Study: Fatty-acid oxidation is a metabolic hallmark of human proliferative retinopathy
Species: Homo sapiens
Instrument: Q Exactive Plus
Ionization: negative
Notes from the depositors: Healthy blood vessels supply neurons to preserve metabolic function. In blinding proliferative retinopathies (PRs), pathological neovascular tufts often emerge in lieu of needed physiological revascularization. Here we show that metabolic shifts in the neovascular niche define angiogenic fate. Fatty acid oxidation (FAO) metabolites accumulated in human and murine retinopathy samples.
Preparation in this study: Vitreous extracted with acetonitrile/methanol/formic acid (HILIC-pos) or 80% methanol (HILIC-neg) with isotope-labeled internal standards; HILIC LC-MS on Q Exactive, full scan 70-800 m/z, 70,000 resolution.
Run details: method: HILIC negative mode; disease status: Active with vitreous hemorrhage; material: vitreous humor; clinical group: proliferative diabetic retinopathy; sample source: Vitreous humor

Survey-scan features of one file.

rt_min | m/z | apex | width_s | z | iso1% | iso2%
7.42 | 142.999 | 2.4e5 | 2 | - | - | -
7.42 | 117.019 | 7.7e5 | 2 | - | - | -
7.43 | 103.004 | 1.1e6 | 2 | - | - | -
7.44 | 117.019 | 1.1e6 | 2 | - | - | -
7.44 | 175.061 | 4.0e5 | 3 | - | - | -
7.44 | 142.999 | 2.3e5 | 1 | - | - | -
7.44 | 175.051 | 1.4e5 | 4 | - | - | -
7.45 | 105.019 | 1.1e6 | 4 | - | - | -
7.45 | 103.040 | 3.0e5 | 8 | - | - | -
7.46 | 73.029 | 8.3e5 | 2 | - | - | -
7.46 | 163.025 | 9.9e5 | 4 | - | - | -
7.46 | 208.976 | 2.1e5 | 6 | - | - | -
7.47 | 172.951 | 2.3e5 | 10 | - | - | -
7.47 | 117.019 | 1.5e6 | 5 | 1 | 5 | -
7.47 | 163.025 | 1.1e6 | 5 | - | - | -
7.47 | 119.035 | 5.9e5 | 2 | - | - | -
7.48 | 73.029 | 1.1e6 | 3 | 1 | 5 | -
7.48 | 71.014 | 4.3e5 | 4 | - | - | -
7.50 | 108.996 | 9.1e5 | 3 | - | - | -
7.51 | 115.004 | 1.4e6 | 13 | - | - | -
7.51 | 119.035 | 1.1e6 | 4 | 1 | 5 | -
7.52 | 129.019 | 6.0e5 | 11 | - | - | -
7.53 | 117.019 | 8.6e5 | 2 | - | - | -
7.54 | 105.019 | 9.5e5 | 1 | - | - | -
7.54 | 133.014 | 4.1e5 | 5 | - | - | -
7.54 | 71.014 | 4.0e5 | 2 | - | - | -
7.54 | 205.072 | 1.9e5 | 9 | - | - | -
7.54 | 212.062 | 1.4e5 | 7 | - | - | -
7.54 | 100.988 | 4.5e5 | 1 | - | - | -
7.54 | 175.050 | 1.4e5 | 14 | - | - | -
7.54 | 108.996 | 1.1e6 | 5 | - | - | -
7.54 | 105.019 | 9.8e5 | 4 | - | - | -
7.54 | 132.996 | 2.0e5 | 59 | - | - | -
7.55 | 147.030 | 8.2e5 | 2 | - | - | -
7.55 | 191.056 | 1.6e5 | 6 | - | - | -
7.55 | 138.971 | 4.4e5 | 4 | - | - | -
7.56 | 85.029 | 6.4e5 | 2 | - | - | -
7.57 | 117.019 | 6.6e5 | 2 | - | - | -
7.57 | 212.065 | 3.3e5 | 14 | - | - | -
7.57 | 172.951 | 2.4e5 | 10 | - | - | -
